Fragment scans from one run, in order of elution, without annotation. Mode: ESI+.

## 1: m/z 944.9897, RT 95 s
Masse 107.931 Int. 811; Masse 112.986 Int. 869; Masse 314.752 Int. 855; Masse 441.091 Int. 783; Masse 496.882 Int. 826; Masse 597.062 Int. 913; Masse 604.664 Int. 754; Masse 608.561 Int. 652; Masse 667.049 Int. 927; Masse 674.463 Int. 725; Masse 676.436 Int. 667; Masse 682.738 Int. 725; Masse 811.374 Int. 841; Masse 945.004 Int. 1000

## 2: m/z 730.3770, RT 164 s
Masse 127.062 Int. 208; Masse 155.052 Int. 125; Masse 168.013 Int. 121; Masse 195.087 Int. 130; Masse 239.139 Int. 132; Masse 244.110 Int. 1000; Masse 245.113 Int. 172; Masse 252.132 Int. 150; Masse 331.148 Int. 188; Masse 459.201 Int. 121; Masse 504.559 Int. 136; Masse 536.933 Int. 152; Masse 569.596 Int. 146; Masse 697.349 Int. 126

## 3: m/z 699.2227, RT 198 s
Masse 101.037 Int. 56; Masse 114.010 Int. 60; Masse 130.018 Int. 61; Masse 133.060 Int. 77; Masse 160.017 Int. 1000; Masse 161.015 Int. 125; Masse 162.012 Int. 118; Masse 191.060 Int. 197; Masse 192.057 Int. 85; Masse 332.185 Int. 60; Masse 350.105 Int. 163; Masse 351.115 Int. 81; Masse 422.176 Int. 56; Masse 491.236 Int. 63

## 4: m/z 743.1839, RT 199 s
Masse 86.062 Int. 84; Masse 158.072 Int. 92; Masse 172.081 Int. 83; Masse 244.124 Int. 90; Masse 340.129 Int. 84; Masse 340.652 Int. 103; Masse 360.667 Int. 76; Masse 378.695 Int. 85; Masse 394.072 Int. 1000; Masse 394.948 Int. 89; Masse 395.077 Int. 282; Masse 424.664 Int. 83; Masse 525.794 Int. 83; Masse 689.346 Int. 88

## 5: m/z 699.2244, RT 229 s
Masse 106.031 Int. 767; Masse 107.033 Int. 208; Masse 128.850 Int. 205; Masse 160.016 Int. 521; Masse 191.064 Int. 231; Masse 192.026 Int. 267; Masse 201.045 Int. 315; Masse 296.130 Int. 215; Masse 299.073 Int. 233; Masse 333.076 Int. 1000; Masse 334.084 Int. 395; Masse 350.103 Int. 454; Masse 540.180 Int. 326; Masse 541.179 Int. 208

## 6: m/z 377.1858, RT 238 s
Masse 107.015 Int. 302; Masse 110.040 Int. 106; Masse 135.052 Int. 1000; Masse 140.996 Int. 122; Masse 161.071 Int. 126; Masse 182.008 Int. 93; Masse 196.929 Int. 142; Masse 199.128 Int. 106; Masse 209.097 Int. 282; Masse 254.866 Int. 135; Masse 256.920 Int. 133; Masse 317.155 Int. 126; Masse 318.931 Int. 113; Masse 331.196 Int. 113

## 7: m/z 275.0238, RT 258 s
Masse 122.968 Int. 150; Masse 123.064 Int. 198; Masse 124.828 Int. 127; Masse 124.967 Int. 131; Masse 127.028 Int. 125; Masse 128.034 Int. 125; Masse 131.053 Int. 121; Masse 158.950 Int. 1000; Masse 159.958 Int. 200; Masse 160.946 Int. 487; Masse 162.994 Int. 137; Masse 232.156 Int. 168; Masse 233.114 Int. 150; Masse 247.133 Int. 127

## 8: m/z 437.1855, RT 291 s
Masse 106.031 Int. 102; Masse 124.005 Int. 115; Masse 133.951 Int. 155; Masse 134.973 Int. 108; Masse 139.017 Int. 153; Masse 238.991 Int. 117; Masse 244.857 Int. 137; Masse 303.097 Int. 102; Masse 322.120 Int. 108; Masse 324.368 Int. 133; Masse 337.266 Int. 122; Masse 342.812 Int. 104; Masse 435.238 Int. 137; Masse 437.185 Int. 1000

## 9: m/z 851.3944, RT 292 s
Masse 67.063 Int. 52; Masse 184.101 Int. 52; Masse 190.024 Int. 57; Masse 303.103 Int. 56; Masse 330.918 Int. 44; Masse 365.158 Int. 59; Masse 422.777 Int. 58; Masse 437.185 Int. 1000; Masse 437.248 Int. 58; Masse 438.123 Int. 57; Masse 438.188 Int. 300; Masse 439.187 Int. 141; Masse 751.530 Int. 53; Masse 808.001 Int. 57

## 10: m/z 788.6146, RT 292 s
Masse 95.052 Int. 106; Masse 105.036 Int. 125; Masse 112.077 Int. 129; Masse 130.031 Int. 122; Masse 177.030 Int. 99; Masse 184.050 Int. 1000; Masse 185.054 Int. 214; Masse 218.049 Int. 111; Masse 382.741 Int. 104; Masse 387.152 Int. 101; Masse 543.110 Int. 99; Masse 603.521 Int. 99; Masse 786.594 Int. 125; Masse 788.614 Int. 138

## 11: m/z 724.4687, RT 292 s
Masse 149.050 Int. 33; Masse 184.051 Int. 39; Masse 278.081 Int. 32; Masse 283.032 Int. 41; Masse 303.130 Int. 31; Masse 310.255 Int. 115; Masse 311.255 Int. 31; Masse 408.840 Int. 45; Masse 418.105 Int. 31; Masse 426.344 Int. 32; Masse 433.719 Int. 35; Masse 437.187 Int. 1000; Masse 438.190 Int. 133; Masse 439.197 Int. 118

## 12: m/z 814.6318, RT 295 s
Masse 184.051 Int. 1000; Masse 207.977 Int. 197; Masse 217.052 Int. 117; Masse 241.086 Int. 106; Masse 246.906 Int. 111; Masse 354.150 Int. 104; Masse 364.824 Int. 115; Masse 429.046 Int. 117; Masse 496.015 Int. 104; Masse 629.528 Int. 120; Masse 630.970 Int. 113; Masse 679.719 Int. 115; Masse 721.969 Int. 109; Masse 810.584 Int. 109

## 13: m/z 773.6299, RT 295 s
Masse 86.058 Int. 114; Masse 173.053 Int. 178; Masse 184.050 Int. 1000; Masse 205.024 Int. 144; Masse 231.043 Int. 167; Masse 251.138 Int. 130; Masse 258.091 Int. 116; Masse 339.277 Int. 228; Masse 353.892 Int. 116; Masse 355.284 Int. 123; Masse 438.205 Int. 130; Masse 568.923 Int. 151; Masse 635.242 Int. 121; Masse 722.957 Int. 112

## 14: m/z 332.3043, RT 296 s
Masse 88.913 Int. 98; Masse 98.947 Int. 107; Masse 104.999 Int. 117; Masse 109.031 Int. 98; Masse 125.062 Int. 86; Masse 149.033 Int. 329; Masse 150.029 Int. 96; Masse 204.918 Int. 89; Masse 226.238 Int. 89; Masse 266.709 Int. 115; Masse 270.262 Int. 1000; Masse 271.265 Int. 281; Masse 314.287 Int. 129; Masse 332.303 Int. 201

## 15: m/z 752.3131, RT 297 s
Masse 120.050 Int. 56; Masse 133.989 Int. 56; Masse 154.070 Int. 53; Masse 184.048 Int. 105; Masse 296.805 Int. 64; Masse 308.289 Int. 52; Masse 337.090 Int. 82; Masse 337.265 Int. 58; Masse 338.098 Int. 53; Masse 437.185 Int. 1000; Masse 438.191 Int. 156; Masse 439.183 Int. 61; Masse 636.148 Int. 51; Masse 699.367 Int. 55

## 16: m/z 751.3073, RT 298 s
Masse 131.051 Int. 118; Masse 135.093 Int. 107; Masse 145.966 Int. 98; Masse 162.974 Int. 93; Masse 184.050 Int. 195; Masse 184.082 Int. 91; Masse 229.068 Int. 100; Masse 287.185 Int. 105; Masse 362.254 Int. 163; Masse 437.187 Int. 1000; Masse 438.190 Int. 416; Masse 438.881 Int. 94; Masse 439.192 Int. 109; Masse 606.567 Int. 126

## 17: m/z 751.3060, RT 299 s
Masse 184.051 Int. 405; Masse 212.081 Int. 104; Masse 252.896 Int. 99; Masse 294.851 Int. 102; Masse 320.065 Int. 102; Masse 334.210 Int. 104; Masse 337.090 Int. 306; Masse 338.098 Int. 207; Masse 388.946 Int. 113; Masse 437.186 Int. 1000; Masse 438.191 Int. 244; Masse 529.031 Int. 105; Masse 577.515 Int. 104; Masse 695.508 Int. 99

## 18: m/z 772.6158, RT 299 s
Masse 150.981 Int. 126; Masse 173.123 Int. 141; Masse 184.049 Int. 1000; Masse 207.983 Int. 113; Masse 295.157 Int. 124; Masse 363.106 Int. 120; Masse 401.048 Int. 135; Masse 432.069 Int. 130; Masse 437.197 Int. 154; Masse 461.825 Int. 113; Masse 469.991 Int. 130; Masse 526.742 Int. 126; Masse 530.783 Int. 116; Masse 591.572 Int. 120

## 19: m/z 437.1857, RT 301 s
Masse 107.053 Int. 61; Masse 119.058 Int. 48; Masse 135.046 Int. 66; Masse 140.008 Int. 62; Masse 178.002 Int. 52; Masse 210.159 Int. 58; Masse 224.984 Int. 65; Masse 280.004 Int. 52; Masse 303.105 Int. 210; Masse 322.192 Int. 49; Masse 349.934 Int. 49; Masse 380.043 Int. 52; Masse 407.178 Int. 61; Masse 437.183 Int. 1000

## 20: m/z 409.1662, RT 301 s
Masse 94.027 Int. 101; Masse 129.001 Int. 81; Masse 145.033 Int. 86; Masse 149.036 Int. 95; Masse 174.993 Int. 99; Masse 175.991 Int. 84; Masse 176.993 Int. 105; Masse 191.152 Int. 102; Masse 253.060 Int. 92; Masse 264.253 Int. 95; Masse 298.235 Int. 86; Masse 309.121 Int. 135; Masse 311.105 Int. 99; Masse 409.166 Int. 1000

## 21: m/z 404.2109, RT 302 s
Masse 135.049 Int. 72; Masse 158.810 Int. 62; Masse 174.992 Int. 1000; Masse 175.996 Int. 117; Masse 183.961 Int. 62; Masse 227.029 Int. 93; Masse 228.027 Int. 135; Masse 231.060 Int. 171; Masse 232.064 Int. 66; Masse 261.092 Int. 68; Masse 275.053 Int. 172; Masse 331.118 Int. 588; Masse 332.122 Int. 148; Masse 387.186 Int. 117

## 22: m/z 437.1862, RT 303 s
Masse 80.909 Int. 53; Masse 107.051 Int. 47; Masse 119.053 Int. 72; Masse 161.079 Int. 47; Masse 222.018 Int. 41; Masse 259.077 Int. 80; Masse 291.069 Int. 41; Masse 303.106 Int. 308; Masse 304.110 Int. 100; Masse 323.002 Int. 42; Masse 369.743 Int. 42; Masse 377.157 Int. 54; Masse 435.162 Int. 45; Masse 437.187 Int. 1000

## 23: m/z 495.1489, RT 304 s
Masse 95.017 Int. 113; Masse 154.926 Int. 102; Masse 175.012 Int. 84; Masse 184.990 Int. 115; Masse 199.954 Int. 101; Masse 229.062 Int. 85; Masse 236.909 Int. 92; Masse 254.790 Int. 85; Masse 275.851 Int. 98; Masse 311.247 Int. 134; Masse 312.253 Int. 82; Masse 379.020 Int. 90; Masse 437.186 Int. 1000; Masse 439.184 Int. 135

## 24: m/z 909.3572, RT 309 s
Masse 120.052 Int. 82; Masse 202.045 Int. 62; Masse 283.002 Int. 65; Masse 312.748 Int. 55; Masse 337.138 Int. 55; Masse 437.184 Int. 1000; Masse 438.098 Int. 72; Masse 438.188 Int. 284; Masse 439.199 Int. 108; Masse 469.212 Int. 61; Masse 491.124 Int. 101; Masse 495.150 Int. 175; Masse 626.617 Int. 59; Masse 627.529 Int. 73

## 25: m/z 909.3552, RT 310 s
Masse 112.048 Int. 73; Masse 135.051 Int. 75; Masse 365.420 Int. 68; Masse 377.250 Int. 83; Masse 436.984 Int. 81; Masse 437.186 Int. 1000; Masse 438.188 Int. 309; Masse 443.110 Int. 78; Masse 495.149 Int. 158; Masse 497.161 Int. 114; Masse 498.151 Int. 126; Masse 574.160 Int. 88; Masse 630.553 Int. 88; Masse 790.491 Int. 69

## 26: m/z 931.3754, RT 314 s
Masse 340.057 Int. 158; Masse 340.285 Int. 139; Masse 419.839 Int. 148; Masse 436.249 Int. 141; Masse 437.190 Int. 344; Masse 517.166 Int. 1000; Masse 517.449 Int. 141; Masse 518.174 Int. 165; Masse 518.225 Int. 169; Masse 520.256 Int. 155; Masse 547.111 Int. 181; Masse 650.863 Int. 144; Masse 777.534 Int. 139; Masse 811.605 Int. 151

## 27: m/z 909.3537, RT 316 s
Masse 184.053 Int. 37; Masse 283.005 Int. 37; Masse 437.186 Int. 1000; Masse 438.186 Int. 380; Masse 439.193 Int. 90; Masse 477.246 Int. 35; Masse 490.159 Int. 57; Masse 491.120 Int. 37; Masse 495.145 Int. 232; Masse 496.155 Int. 51; Masse 497.144 Int. 107; Masse 498.148 Int. 64; Masse 499.060 Int. 35; Masse 510.139 Int. 38

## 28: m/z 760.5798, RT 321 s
Masse 88.079 Int. 76; Masse 121.074 Int. 94; Masse 124.968 Int. 64; Masse 140.185 Int. 64; Masse 149.937 Int. 81; Masse 183.977 Int. 68; Masse 184.051 Int. 1000; Masse 185.054 Int. 70; Masse 233.008 Int. 64; Masse 343.217 Int. 83; Masse 437.183 Int. 195; Masse 513.099 Int. 68; Masse 758.606 Int. 63; Masse 760.575 Int. 183

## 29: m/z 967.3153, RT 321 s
Masse 129.074 Int. 133; Masse 323.052 Int. 91; Masse 413.468 Int. 93; Masse 430.084 Int. 89; Masse 435.937 Int. 107; Masse 437.142 Int. 97; Masse 437.187 Int. 1000; Masse 438.191 Int. 347; Masse 511.142 Int. 97; Masse 513.118 Int. 89; Masse 530.138 Int. 116; Masse 531.104 Int. 117; Masse 553.121 Int. 100; Masse 557.172 Int. 94

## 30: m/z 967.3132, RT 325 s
Masse 168.015 Int. 160; Masse 363.273 Int. 145; Masse 437.138 Int. 154; Masse 437.184 Int. 1000; Masse 438.185 Int. 394; Masse 439.194 Int. 238; Masse 463.814 Int. 138; Masse 481.132 Int. 134; Masse 547.086 Int. 189; Masse 551.098 Int. 180; Masse 551.262 Int. 134; Masse 630.640 Int. 196; Masse 788.224 Int. 131; Masse 922.027 Int. 160

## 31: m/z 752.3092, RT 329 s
Masse 184.053 Int. 102; Masse 185.056 Int. 57; Masse 265.240 Int. 58; Masse 337.092 Int. 423; Masse 337.263 Int. 58; Masse 338.097 Int. 87; Masse 361.260 Int. 105; Masse 392.287 Int. 60; Masse 437.186 Int. 1000; Masse 438.186 Int. 520; Masse 439.197 Int. 61; Masse 453.157 Int. 61; Masse 578.513 Int. 58; Masse 750.392 Int. 89

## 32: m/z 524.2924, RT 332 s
Masse 110.072 Int. 122; Masse 139.083 Int. 110; Masse 157.997 Int. 112; Masse 172.008 Int. 114; Masse 176.044 Int. 147; Masse 184.048 Int. 139; Masse 207.050 Int. 122; Masse 214.231 Int. 112; Masse 270.250 Int. 114; Masse 339.279 Int. 1000; Masse 340.280 Int. 210; Masse 437.990 Int. 126; Masse 465.181 Int. 130; Masse 522.594 Int. 273

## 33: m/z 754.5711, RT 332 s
Masse 79.013 Int. 116; Masse 125.106 Int. 110; Masse 149.065 Int. 130; Masse 184.053 Int. 221; Masse 318.300 Int. 116; Masse 337.093 Int. 206; Masse 339.272 Int. 117; Masse 363.275 Int. 173; Masse 437.183 Int. 1000; Masse 438.186 Int. 224; Masse 439.190 Int. 178; Masse 445.977 Int. 114; Masse 578.515 Int. 116; Masse 613.583 Int. 130

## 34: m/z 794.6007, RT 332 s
Masse 146.955 Int. 122; Masse 168.005 Int. 87; Masse 184.049 Int. 1000; Masse 185.052 Int. 237; Masse 186.057 Int. 113; Masse 339.282 Int. 181; Masse 437.188 Int. 210; Masse 437.283 Int. 84; Masse 438.183 Int. 84; Masse 459.244 Int. 109; Masse 605.539 Int. 88; Masse 606.553 Int. 176; Masse 735.532 Int. 101; Masse 794.599 Int. 197

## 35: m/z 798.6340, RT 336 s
Masse 120.861 Int. 61; Masse 124.050 Int. 64; Masse 124.969 Int. 66; Masse 184.050 Int. 1000; Masse 185.053 Int. 216; Masse 186.049 Int. 85; Masse 193.023 Int. 68; Masse 211.036 Int. 67; Masse 219.160 Int. 220; Masse 274.079 Int. 64; Masse 385.140 Int. 66; Masse 437.202 Int. 70; Masse 683.813 Int. 64; Masse 796.620 Int. 111

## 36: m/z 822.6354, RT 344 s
Masse 102.963 Int. 80; Masse 137.029 Int. 128; Masse 175.004 Int. 90; Masse 183.875 Int. 90; Masse 184.050 Int. 1000; Masse 185.053 Int. 208; Masse 186.056 Int. 88; Masse 194.997 Int. 102; Masse 437.183 Int. 142; Masse 438.183 Int. 86; Masse 463.215 Int. 91; Masse 761.608 Int. 117; Masse 768.574 Int. 103; Masse 822.645 Int. 175

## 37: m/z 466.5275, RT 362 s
Masse 97.067 Int. 105; Masse 152.019 Int. 88; Masse 176.039 Int. 72; Masse 185.087 Int. 111; Masse 210.180 Int. 74; Masse 224.061 Int. 99; Masse 242.270 Int. 74; Masse 263.104 Int. 93; Masse 270.302 Int. 125; Masse 301.127 Int. 117; Masse 326.058 Int. 88; Masse 464.298 Int. 111; Masse 464.765 Int. 101; Masse 466.529 Int. 1000

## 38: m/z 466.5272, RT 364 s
Masse 120.050 Int. 93; Masse 167.017 Int. 145; Masse 187.075 Int. 96; Masse 212.055 Int. 78; Masse 240.247 Int. 83; Masse 242.267 Int. 92; Masse 270.307 Int. 84; Masse 293.193 Int. 102; Masse 337.097 Int. 87; Masse 337.189 Int. 90; Masse 365.155 Int. 76; Masse 365.204 Int. 84; Masse 463.296 Int. 99; Masse 466.529 Int. 1000

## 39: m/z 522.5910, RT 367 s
Masse 48.052 Int. 103; Masse 128.043 Int. 114; Masse 140.036 Int. 121; Masse 177.075 Int. 123; Masse 242.273 Int. 132; Masse 270.297 Int. 114; Masse 337.102 Int. 106; Masse 350.184 Int. 103; Masse 400.049 Int. 138; Masse 405.151 Int. 106; Masse 479.268 Int. 119; Masse 520.403 Int. 105; Masse 520.918 Int. 108; Masse 522.591 Int. 1000

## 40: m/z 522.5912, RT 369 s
Masse 172.997 Int. 80; Masse 189.003 Int. 74; Masse 270.269 Int. 70; Masse 289.149 Int. 76; Masse 314.230 Int. 73; Masse 321.151 Int. 83; Masse 337.094 Int. 80; Masse 360.134 Int. 72; Masse 405.143 Int. 69; Masse 436.087 Int. 69; Masse 438.377 Int. 72; Masse 463.788 Int. 101; Masse 505.329 Int. 69; Masse 522.592 Int. 1000

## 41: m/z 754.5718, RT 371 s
Masse 163.980 Int. 390; Masse 175.122 Int. 259; Masse 184.051 Int. 1000; Masse 337.263 Int. 411; Masse 339.279 Int. 704; Masse 340.277 Int. 255; Masse 361.263 Int. 234; Masse 362.266 Int. 177; Masse 363.276 Int. 551; Masse 392.284 Int. 238; Masse 418.299 Int. 180; Masse 613.544 Int. 265; Masse 614.553 Int. 267; Masse 751.540 Int. 177

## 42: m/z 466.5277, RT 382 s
Masse 89.024 Int. 27; Masse 133.055 Int. 24; Masse 146.979 Int. 29; Masse 214.173 Int. 28; Masse 214.231 Int. 25; Masse 242.267 Int. 64; Masse 243.267 Int. 25; Masse 284.157 Int. 23; Masse 305.190 Int. 23; Masse 379.465 Int. 23; Masse 402.123 Int. 27; Masse 461.411 Int. 22; Masse 464.482 Int. 32; Masse 466.528 Int. 1000

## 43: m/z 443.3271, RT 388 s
Masse 112.057 Int. 73; Masse 123.088 Int. 65; Masse 151.804 Int. 62; Masse 205.129 Int. 94; Masse 261.112 Int. 68; Masse 320.706 Int. 65; Masse 346.233 Int. 69; Masse 385.149 Int. 61; Masse 401.243 Int. 67; Masse 408.732 Int. 69; Masse 436.100 Int. 69; Masse 441.234 Int. 108; Masse 441.405 Int. 60; Masse 443.327 Int. 1000

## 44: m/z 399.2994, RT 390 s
Masse 93.035 Int. 109; Masse 112.086 Int. 77; Masse 119.054 Int. 91; Masse 121.069 Int. 96; Masse 123.022 Int. 94; Masse 150.035 Int. 79; Masse 174.079 Int. 114; Masse 174.992 Int. 96; Masse 184.053 Int. 82; Masse 195.059 Int. 119; Masse 217.084 Int. 77; Masse 250.231 Int. 94; Masse 397.366 Int. 81; Masse 399.297 Int. 1000

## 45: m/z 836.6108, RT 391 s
Masse 146.954 Int. 293; Masse 184.050 Int. 1000; Masse 467.271 Int. 91; Masse 632.564 Int. 103; Masse 651.537 Int. 89; Masse 652.594 Int. 87; Masse 653.550 Int. 296; Masse 654.546 Int. 104; Masse 655.552 Int. 134; Masse 709.512 Int. 82; Masse 775.521 Int. 149; Masse 777.543 Int. 254; Masse 834.594 Int. 116; Masse 836.614 Int. 651

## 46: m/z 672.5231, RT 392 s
Masse 89.024 Int. 250; Masse 131.039 Int. 112; Masse 133.056 Int. 1000; Masse 134.063 Int. 101; Masse 175.073 Int. 166; Masse 177.087 Int. 544; Masse 195.109 Int. 105; Masse 219.104 Int. 98; Masse 221.115 Int. 185; Masse 264.255 Int. 96; Masse 354.135 Int. 96; Masse 459.274 Int. 354; Masse 460.273 Int. 96; Masse 672.517 Int. 231

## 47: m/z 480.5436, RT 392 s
Masse 117.038 Int. 72; Masse 119.067 Int. 85; Masse 155.040 Int. 78; Masse 180.964 Int. 83; Masse 220.106 Int. 63; Masse 235.135 Int. 106; Masse 268.752 Int. 79; Masse 277.150 Int. 68; Masse 282.165 Int. 80; Masse 337.093 Int. 72; Masse 338.359 Int. 67; Masse 374.402 Int. 81; Masse 383.718 Int. 72; Masse 480.543 Int. 1000

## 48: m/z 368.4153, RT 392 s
Masse 151.121 Int. 103; Masse 190.150 Int. 103; Masse 253.256 Int. 75; Masse 285.127 Int. 50; Masse 297.165 Int. 123; Masse 324.316 Int. 96; Masse 331.113 Int. 111; Masse 350.367 Int. 69; Masse 351.969 Int. 103; Masse 366.360 Int. 84; Masse 368.416 Int. 1000

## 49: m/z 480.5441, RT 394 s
Masse 177.096 Int. 87; Masse 214.194 Int. 83; Masse 221.125 Int. 74; Masse 223.080 Int. 75; Masse 227.185 Int. 61; Masse 228.214 Int. 68; Masse 243.265 Int. 105; Masse 256.249 Int. 113; Masse 285.282 Int. 65; Masse 334.927 Int. 84; Masse 396.147 Int. 66; Masse 407.387 Int. 64; Masse 478.538 Int. 104; Masse 480.542 Int. 1000

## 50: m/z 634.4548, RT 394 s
Masse 98.038 Int. 147; Masse 102.029 Int. 135; Masse 135.091 Int. 157; Masse 159.091 Int. 132; Masse 217.184 Int. 140; Masse 221.125 Int. 173; Masse 239.222 Int. 130; Masse 279.100 Int. 135; Masse 313.269 Int. 161; Masse 319.212 Int. 132; Masse 334.356 Int. 166; Masse 348.178 Int. 135; Masse 502.893 Int. 132; Masse 634.457 Int. 1000

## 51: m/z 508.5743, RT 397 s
Masse 56.074 Int. 84; Masse 121.067 Int. 74; Masse 176.042 Int. 79; Masse 177.096 Int. 111; Masse 207.049 Int. 85; Masse 210.139 Int. 96; Masse 229.077 Int. 71; Masse 239.130 Int. 81; Masse 256.242 Int. 204; Masse 268.797 Int. 96; Masse 453.113 Int. 103; Masse 490.527 Int. 79; Masse 492.536 Int. 98; Masse 508.578 Int. 1000

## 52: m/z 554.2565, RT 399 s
Masse 83.077 Int. 76; Masse 119.048 Int. 65; Masse 120.062 Int. 75; Masse 122.076 Int. 72; Masse 183.121 Int. 64; Masse 239.158 Int. 72; Masse 267.083 Int. 63; Masse 292.952 Int. 70; Masse 309.999 Int. 63; Masse 419.174 Int. 236; Masse 420.173 Int. 86; Masse 546.280 Int. 65; Masse 551.636 Int. 66; Masse 554.255 Int. 1000

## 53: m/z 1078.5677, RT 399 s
Masse 119.054 Int. 372; Masse 124.860 Int. 101; Masse 184.051 Int. 108; Masse 263.113 Int. 90; Masse 279.100 Int. 72; Masse 397.191 Int. 165; Masse 413.313 Int. 215; Masse 441.291 Int. 159; Masse 443.371 Int. 69; Masse 531.271 Int. 1000; Masse 532.271 Int. 370; Masse 548.283 Int. 69; Masse 549.304 Int. 69; Masse 553.251 Int. 301

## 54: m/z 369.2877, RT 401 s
Masse 63.940 Int. 132; Masse 95.052 Int. 94; Masse 107.051 Int. 128; Masse 121.045 Int. 89; Masse 151.087 Int. 112; Masse 155.057 Int. 80; Masse 173.105 Int. 110; Masse 215.059 Int. 105; Masse 268.254 Int. 80; Masse 272.129 Int. 81; Masse 285.090 Int. 101; Masse 292.751 Int. 107; Masse 341.173 Int. 87; Masse 369.287 Int. 1000

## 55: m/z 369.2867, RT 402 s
Masse 85.094 Int. 188; Masse 99.907 Int. 184; Masse 103.040 Int. 169; Masse 107.053 Int. 176; Masse 111.084 Int. 217; Masse 119.052 Int. 151; Masse 207.190 Int. 151; Masse 324.314 Int. 316; Masse 325.311 Int. 213; Masse 335.275 Int. 147; Masse 367.156 Int. 169; Masse 369.287 Int. 1000

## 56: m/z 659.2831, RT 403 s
Masse 271.201 Int. 51; Masse 311.273 Int. 50; Masse 337.009 Int. 50; Masse 361.335 Int. 61; Masse 431.218 Int. 50; Masse 439.185 Int. 49; Masse 444.286 Int. 60; Masse 522.585 Int. 55; Masse 525.388 Int. 54; Masse 582.235 Int. 47; Masse 638.301 Int. 71; Masse 640.304 Int. 57; Masse 657.447 Int. 51; Masse 659.285 Int. 1000

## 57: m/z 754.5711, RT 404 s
Masse 81.033 Int. 210; Masse 93.033 Int. 167; Masse 119.057 Int. 184; Masse 121.069 Int. 260; Masse 146.955 Int. 216; Masse 184.051 Int. 1000; Masse 337.262 Int. 199; Masse 339.275 Int. 467; Masse 340.281 Int. 193; Masse 361.258 Int. 181; Masse 363.278 Int. 337; Masse 365.291 Int. 178; Masse 392.282 Int. 193; Masse 615.558 Int. 284

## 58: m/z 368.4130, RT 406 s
Masse 109.066 Int. 64; Masse 121.071 Int. 55; Masse 131.024 Int. 49; Masse 133.069 Int. 49; Masse 135.090 Int. 64; Masse 147.088 Int. 52; Masse 161.109 Int. 143; Masse 165.011 Int. 46; Masse 271.153 Int. 51; Masse 271.306 Int. 87; Masse 274.034 Int. 74; Masse 308.233 Int. 55; Masse 324.311 Int. 55; Masse 368.414 Int. 1000

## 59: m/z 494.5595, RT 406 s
Masse 133.076 Int. 66; Masse 178.095 Int. 54; Masse 231.058 Int. 64; Masse 242.266 Int. 86; Masse 243.273 Int. 57; Masse 243.295 Int. 63; Masse 251.032 Int. 53; Masse 325.257 Int. 63; Masse 367.007 Int. 54; Masse 415.317 Int. 54; Masse 441.212 Int. 50; Masse 492.108 Int. 75; Masse 492.546 Int. 111; Masse 494.558 Int. 1000

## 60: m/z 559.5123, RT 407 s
Masse 119.052 Int. 125; Masse 174.991 Int. 136; Masse 176.129 Int. 119; Masse 223.077 Int. 129; Masse 225.044 Int. 110; Masse 228.031 Int. 110; Masse 239.154 Int. 140; Masse 270.275 Int. 114; Masse 333.098 Int. 117; Masse 455.214 Int. 127; Masse 525.333 Int. 110; Masse 556.806 Int. 151; Masse 557.562 Int. 110; Masse 559.511 Int. 1000

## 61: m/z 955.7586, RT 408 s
Masse 118.064 Int. 132; Masse 135.095 Int. 124; Masse 163.088 Int. 142; Masse 246.218 Int. 128; Masse 337.266 Int. 225; Masse 395.082 Int. 124; Masse 559.516 Int. 153; Masse 752.519 Int. 140; Masse 768.582 Int. 204; Masse 768.621 Int. 179; Masse 810.594 Int. 167; Masse 820.615 Int. 159; Masse 880.757 Int. 278; Masse 955.760 Int. 1000

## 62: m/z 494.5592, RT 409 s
Masse 103.089 Int. 45; Masse 118.041 Int. 46; Masse 193.007 Int. 43; Masse 251.034 Int. 80; Masse 255.219 Int. 48; Masse 307.095 Int. 84; Masse 363.161 Int. 102; Masse 381.168 Int. 42; Masse 419.221 Int. 41; Masse 434.868 Int. 42; Masse 462.172 Int. 43; Masse 489.124 Int. 41; Masse 492.544 Int. 132; Masse 494.560 Int. 1000

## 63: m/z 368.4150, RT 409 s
Masse 105.034 Int. 86; Masse 123.088 Int. 86; Masse 161.104 Int. 85; Masse 201.055 Int. 71; Masse 231.110 Int. 103; Masse 252.109 Int. 74; Masse 285.302 Int. 103; Masse 324.316 Int. 98; Masse 326.305 Int. 103; Masse 333.143 Int. 85; Masse 341.140 Int. 94; Masse 359.656 Int. 108; Masse 366.372 Int. 92; Masse 368.415 Int. 1000

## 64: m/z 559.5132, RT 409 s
Masse 107.015 Int. 116; Masse 207.113 Int. 124; Masse 243.010 Int. 108; Masse 256.930 Int. 130; Masse 355.060 Int. 138; Masse 358.069 Int. 122; Masse 359.055 Int. 132; Masse 399.334 Int. 107; Masse 445.340 Int. 105; Masse 481.259 Int. 112; Masse 487.490 Int. 114; Masse 523.431 Int. 107; Masse 543.264 Int. 116; Masse 559.513 Int. 1000

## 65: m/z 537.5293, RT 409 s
Masse 116.072 Int. 79; Masse 177.088 Int. 73; Masse 209.262 Int. 76; Masse 256.250 Int. 98; Masse 281.275 Int. 376; Masse 282.263 Int. 1000; Masse 282.340 Int. 86; Masse 283.267 Int. 120; Masse 299.037 Int. 75; Masse 299.292 Int. 152; Masse 308.314 Int. 76; Masse 381.118 Int. 75; Masse 520.171 Int. 83; Masse 535.613 Int. 111

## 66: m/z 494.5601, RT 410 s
Masse 134.062 Int. 50; Masse 162.903 Int. 55; Masse 178.090 Int. 56; Masse 242.230 Int. 67; Masse 248.160 Int. 60; Masse 251.030 Int. 108; Masse 307.156 Int. 59; Masse 363.156 Int. 67; Masse 363.228 Int. 51; Masse 364.168 Int. 72; Masse 474.771 Int. 60; Masse 492.543 Int. 91; Masse 492.674 Int. 51; Masse 494.561 Int. 1000

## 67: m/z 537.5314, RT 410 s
Masse 72.940 Int. 70; Masse 125.000 Int. 88; Masse 209.826 Int. 69; Masse 223.075 Int. 69; Masse 226.916 Int. 66; Masse 281.283 Int. 179; Masse 282.264 Int. 1000; Masse 283.270 Int. 246; Masse 284.275 Int. 80; Masse 299.292 Int. 176; Masse 405.164 Int. 67; Masse 460.132 Int. 74; Masse 535.149 Int. 70; Masse 535.608 Int. 68

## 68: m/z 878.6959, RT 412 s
Masse 184.051 Int. 1000; Masse 185.055 Int. 129; Masse 307.064 Int. 81; Masse 323.099 Int. 79; Masse 603.536 Int. 75; Masse 604.530 Int. 90; Masse 751.513 Int. 114; Masse 810.592 Int. 121; Masse 811.608 Int. 134; Masse 817.603 Int. 108; Masse 820.626 Int. 73; Masse 823.630 Int. 78; Masse 875.575 Int. 91; Masse 878.699 Int. 180

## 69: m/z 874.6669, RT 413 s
Masse 146.957 Int. 94; Masse 184.050 Int. 1000; Masse 185.055 Int. 119; Masse 186.060 Int. 88; Masse 374.144 Int. 100; Masse 689.586 Int. 89; Masse 808.581 Int. 95; Masse 810.595 Int. 96; Masse 811.605 Int. 146; Masse 813.573 Int. 185; Masse 814.571 Int. 143; Masse 816.607 Int. 117; Masse 872.638 Int. 90; Masse 872.754 Int. 96

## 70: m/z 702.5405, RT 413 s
Masse 85.066 Int. 200; Masse 121.067 Int. 170; Masse 124.968 Int. 273; Masse 163.052 Int. 170; Masse 184.050 Int. 965; Masse 253.051 Int. 178; Masse 283.143 Int. 187; Masse 312.232 Int. 178; Masse 339.275 Int. 1000; Masse 340.276 Int. 232; Masse 341.287 Int. 216; Masse 527.222 Int. 173; Masse 562.536 Int. 187; Masse 563.530 Int. 214

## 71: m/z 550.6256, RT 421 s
Masse 95.015 Int. 128; Masse 119.067 Int. 147; Masse 253.105 Int. 118; Masse 258.210 Int. 116; Masse 266.263 Int. 226; Masse 270.302 Int. 114; Masse 281.243 Int. 145; Masse 309.264 Int. 220; Masse 311.305 Int. 126; Masse 333.157 Int. 126; Masse 335.181 Int. 120; Masse 534.574 Int. 126; Masse 548.093 Int. 120; Masse 550.622 Int. 1000

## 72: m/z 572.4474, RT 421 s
Masse 88.040 Int. 63; Masse 119.052 Int. 57; Masse 124.056 Int. 112; Masse 270.263 Int. 1000; Masse 270.321 Int. 74; Masse 271.268 Int. 212; Masse 282.224 Int. 68; Masse 349.240 Int. 70; Masse 389.107 Int. 56; Masse 498.546 Int. 63; Masse 516.242 Int. 54; Masse 517.481 Int. 59; Masse 562.596 Int. 72; Masse 572.448 Int. 628

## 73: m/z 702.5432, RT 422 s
Masse 97.036 Int. 186; Masse 97.066 Int. 186; Masse 107.051 Int. 191; Masse 113.065 Int. 217; Masse 184.052 Int. 744; Masse 185.045 Int. 178; Masse 198.977 Int. 189; Masse 209.057 Int. 225; Masse 220.194 Int. 212; Masse 233.171 Int. 183; Masse 247.221 Int. 181; Masse 253.051 Int. 251; Masse 276.143 Int. 189; Masse 339.278 Int. 1000

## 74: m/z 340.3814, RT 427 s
Masse 156.069 Int. 135; Masse 173.071 Int. 115; Masse 190.081 Int. 103; Masse 200.075 Int. 130; Masse 204.091 Int. 108; Masse 214.074 Int. 128; Masse 239.216 Int. 108; Masse 245.119 Int. 108; Masse 283.099 Int. 139; Masse 296.148 Int. 126; Masse 299.087 Int. 121; Masse 306.174 Int. 99; Masse 338.331 Int. 101; Masse 340.382 Int. 1000

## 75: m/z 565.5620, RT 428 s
Masse 51.077 Int. 157; Masse 100.044 Int. 165; Masse 141.145 Int. 170; Masse 146.005 Int. 162; Masse 265.166 Int. 167; Masse 281.282 Int. 192; Masse 282.264 Int. 970; Masse 284.281 Int. 165; Masse 310.294 Int. 1000; Masse 310.352 Int. 217; Masse 311.300 Int. 566; Masse 327.322 Int. 302; Masse 328.326 Int. 254; Masse 547.548 Int. 172

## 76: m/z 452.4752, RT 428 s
Masse 100.042 Int. 53; Masse 130.092 Int. 48; Masse 213.258 Int. 54; Masse 214.230 Int. 47; Masse 228.136 Int. 46; Masse 228.212 Int. 121; Masse 251.090 Int. 58; Masse 256.242 Int. 50; Masse 274.258 Int. 48; Masse 303.778 Int. 55; Masse 312.312 Int. 62; Masse 324.025 Int. 61; Masse 338.172 Int. 52; Masse 452.474 Int. 1000

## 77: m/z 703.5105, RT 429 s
Masse 149.103 Int. 117; Masse 184.049 Int. 277; Masse 209.063 Int. 133; Masse 247.227 Int. 136; Masse 254.184 Int. 113; Masse 279.254 Int. 158; Masse 339.278 Int. 597; Masse 340.279 Int. 138; Masse 364.246 Int. 161; Masse 563.531 Int. 147; Masse 564.526 Int. 173; Masse 685.424 Int. 153; Masse 700.571 Int. 145; Masse 703.512 Int. 1000

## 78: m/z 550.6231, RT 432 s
Masse 111.012 Int. 147; Masse 124.089 Int. 168; Masse 124.919 Int. 131; Masse 135.090 Int. 125; Masse 177.087 Int. 141; Masse 223.002 Int. 160; Masse 281.282 Int. 131; Masse 282.303 Int. 204; Masse 284.285 Int. 135; Masse 311.290 Int. 117; Masse 338.317 Int. 121; Masse 534.558 Int. 186; Masse 548.606 Int. 137; Masse 550.621 Int. 1000

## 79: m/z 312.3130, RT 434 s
Masse 88.037 Int. 275; Masse 97.040 Int. 126; Masse 120.019 Int. 151; Masse 131.033 Int. 116; Masse 146.068 Int. 106; Masse 169.053 Int. 120; Masse 172.057 Int. 126; Masse 196.767 Int. 106; Masse 202.085 Int. 110; Masse 208.035 Int. 130; Masse 230.119 Int. 110; Masse 267.144 Int. 126; Masse 273.114 Int. 114; Masse 312.313 Int. 1000

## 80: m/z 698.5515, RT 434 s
Masse 119.052 Int. 128; Masse 153.026 Int. 139; Masse 154.026 Int. 147; Masse 163.051 Int. 170; Masse 181.026 Int. 383; Masse 191.046 Int. 175; Masse 209.061 Int. 223; Masse 235.041 Int. 254; Masse 253.053 Int. 1000; Masse 254.061 Int. 267; Masse 281.126 Int. 163; Masse 309.125 Int. 193; Masse 310.121 Int. 198; Masse 313.272 Int. 142

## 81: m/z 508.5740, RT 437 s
Masse 73.882 Int. 78; Masse 83.046 Int. 71; Masse 85.063 Int. 67; Masse 136.079 Int. 66; Masse 256.244 Int. 116; Masse 269.097 Int. 70; Masse 270.260 Int. 78; Masse 270.299 Int. 76; Masse 282.267 Int. 72; Masse 343.166 Int. 72; Masse 381.320 Int. 65; Masse 448.159 Int. 70; Masse 506.546 Int. 99; Masse 508.575 Int. 1000

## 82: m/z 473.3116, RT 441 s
Masse 150.835 Int. 26; Masse 249.050 Int. 338; Masse 250.054 Int. 73; Masse 305.118 Int. 490; Masse 306.122 Int. 111; Masse 307.124 Int. 30; Masse 347.162 Int. 34; Masse 361.182 Int. 1000; Masse 361.232 Int. 53; Masse 362.184 Int. 243; Masse 363.185 Int. 36; Masse 417.248 Int. 116; Masse 418.253 Int. 36; Masse 473.311 Int. 51

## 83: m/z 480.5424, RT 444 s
Masse 182.814 Int. 20; Masse 228.209 Int. 47; Masse 240.250 Int. 26; Masse 242.265 Int. 39; Masse 254.270 Int. 32; Masse 256.247 Int. 84; Masse 256.280 Int. 63; Masse 257.253 Int. 33; Masse 365.998 Int. 20; Masse 413.267 Int. 22; Masse 464.506 Int. 25; Masse 465.511 Int. 22; Masse 478.490 Int. 20; Masse 480.542 Int. 1000

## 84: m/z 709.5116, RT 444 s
Masse 265.117 Int. 163; Masse 370.393 Int. 163; Masse 495.258 Int. 448; Masse 496.255 Int. 177; Masse 551.322 Int. 754; Masse 552.323 Int. 377; Masse 593.386 Int. 182; Masse 607.387 Int. 1000; Masse 608.389 Int. 448; Masse 609.390 Int. 165; Masse 663.449 Int. 500; Masse 664.456 Int. 424; Masse 665.450 Int. 214; Masse 667.242 Int. 202

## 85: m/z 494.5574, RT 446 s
Masse 81.031 Int. 45; Masse 85.065 Int. 36; Masse 97.065 Int. 41; Masse 124.059 Int. 38; Masse 124.083 Int. 43; Masse 207.070 Int. 46; Masse 242.266 Int. 80; Masse 254.266 Int. 36; Masse 255.209 Int. 95; Masse 270.266 Int. 84; Masse 326.312 Int. 37; Masse 439.510 Int. 47; Masse 492.541 Int. 113; Masse 494.558 Int. 1000

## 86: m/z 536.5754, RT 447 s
Masse 102.059 Int. 55; Masse 181.060 Int. 50; Masse 265.256 Int. 46; Masse 282.263 Int. 208; Masse 283.266 Int. 59; Masse 284.276 Int. 153; Masse 299.048 Int. 146; Masse 310.302 Int. 69; Masse 331.088 Int. 45; Masse 495.288 Int. 66; Masse 534.554 Int. 125; Masse 534.566 Int. 83; Masse 534.584 Int. 96; Masse 536.573 Int. 1000

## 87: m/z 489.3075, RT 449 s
Masse 90.940 Int. 145; Masse 99.046 Int. 156; Masse 137.889 Int. 162; Masse 249.046 Int. 223; Masse 305.119 Int. 340; Masse 306.170 Int. 139; Masse 319.172 Int. 154; Masse 343.836 Int. 154; Masse 361.184 Int. 1000; Masse 362.189 Int. 188; Masse 379.194 Int. 151; Masse 417.244 Int. 509; Masse 473.308 Int. 184; Masse 486.326 Int. 147

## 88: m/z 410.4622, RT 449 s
Masse 94.029 Int. 58; Masse 115.059 Int. 50; Masse 119.015 Int. 78; Masse 127.084 Int. 58; Masse 158.052 Int. 49; Masse 158.129 Int. 55; Masse 186.197 Int. 57; Masse 205.904 Int. 45; Masse 211.063 Int. 46; Masse 214.236 Int. 111; Masse 217.081 Int. 48; Masse 242.267 Int. 88; Masse 280.283 Int. 45; Masse 410.460 Int. 1000

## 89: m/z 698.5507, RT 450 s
Masse 129.029 Int. 159; Masse 181.026 Int. 688; Masse 187.772 Int. 151; Masse 191.044 Int. 193; Masse 209.058 Int. 396; Masse 235.040 Int. 509; Masse 253.054 Int. 1000; Masse 254.052 Int. 283; Masse 255.058 Int. 237; Masse 271.060 Int. 170; Masse 309.118 Int. 350; Masse 327.129 Int. 413; Masse 339.275 Int. 365; Masse 665.444 Int. 178

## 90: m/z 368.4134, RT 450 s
Masse 130.104 Int. 80; Masse 131.058 Int. 81; Masse 137.060 Int. 84; Masse 175.012 Int. 142; Masse 179.062 Int. 96; Masse 184.871 Int. 75; Masse 191.031 Int. 112; Masse 210.105 Int. 86; Masse 242.105 Int. 100; Masse 299.132 Int. 95; Masse 325.319 Int. 95; Masse 352.339 Int. 181; Masse 359.866 Int. 98; Masse 368.415 Int. 1000

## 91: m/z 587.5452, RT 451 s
Masse 142.065 Int. 129; Masse 158.966 Int. 133; Masse 251.254 Int. 106; Masse 266.833 Int. 106; Masse 287.684 Int. 106; Masse 313.276 Int. 114; Masse 438.486 Int. 129; Masse 452.378 Int. 120; Masse 457.542 Int. 112; Masse 465.722 Int. 110; Masse 480.505 Int. 118; Masse 528.510 Int. 112; Masse 552.472 Int. 112; Masse 587.545 Int. 1000

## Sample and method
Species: Homo sapiens
MS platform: maXis
Method: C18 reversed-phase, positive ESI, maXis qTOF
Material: mouth rinse
Project: Cross Sectional CF Sputum Samples
